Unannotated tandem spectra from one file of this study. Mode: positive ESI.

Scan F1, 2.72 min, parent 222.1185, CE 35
[72.0816, 23]
[105.0703, 56]
[189.1149, 80]
[204.1384, 999]
[205.1417, 172]

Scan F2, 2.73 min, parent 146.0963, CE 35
[62.9299, 187]
[64.9280, 101]
[84.9612, 45]
[103.9572, 70]
[105.9554, 49]
[121.9663, 999]
[122.9711, 26]
[123.9645, 673]
[124.9786, 38]
[146.0980, 20]

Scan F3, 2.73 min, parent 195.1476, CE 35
[117.0701, 35]
[118.0734, 91]
[134.0967, 135]
[135.0998, 380]
[136.1033, 36]
[193.1416, 999]

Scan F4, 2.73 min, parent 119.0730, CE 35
[91.0548, 691]
[92.0589, 62]
[115.0544, 126]
[117.0701, 999]
[119.0733, 252]

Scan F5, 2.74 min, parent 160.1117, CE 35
[72.0458, 373]
[72.0816, 999]
[84.9612, 888]
[90.9781, 884]
[95.0870, 512]
[160.1143, 593]

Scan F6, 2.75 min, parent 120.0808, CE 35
[103.0546, 184]
[118.0879, 153]
[120.0809, 999]

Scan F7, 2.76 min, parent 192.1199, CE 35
[133.0648, 236]
[134.0681, 26]
[161.0960, 999]
[162.0994, 143]

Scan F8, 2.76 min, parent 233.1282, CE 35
[58.0660, 999]
[152.9492, 123]
[160.0772, 45]
[170.9578, 238]
[173.0823, 88]
[188.0733, 143]
[217.1078, 222]
[233.1293, 226]

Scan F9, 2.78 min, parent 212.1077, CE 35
[84.9604, 999]
[88.0763, 428]
[88.9532, 800]
[102.9718, 184]
[106.9648, 136]
[125.9878, 144]
[143.9970, 289]
[147.9917, 164]
[180.0845, 144]
[212.1083, 646]

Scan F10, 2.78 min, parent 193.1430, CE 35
[117.0715, 44]
[133.0648, 275]
[134.0681, 34]
[134.0965, 192]
[135.0998, 23]
[161.0960, 999]
[162.0994, 152]
[193.1417, 63]

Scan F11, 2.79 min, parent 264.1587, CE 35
[59.0505, 464]
[90.9777, 171]
[98.0981, 857]
[101.0612, 402]
[165.0933, 528]
[193.0875, 244]
[264.1596, 999]

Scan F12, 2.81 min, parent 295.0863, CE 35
[190.1226, 999]
[191.1259, 115]
[252.0444, 568]
[253.0475, 87]
[254.0625, 587]
[255.0635, 101]
[256.0580, 265]
[270.0549, 426]
[272.0741, 363]
[274.0690, 156]
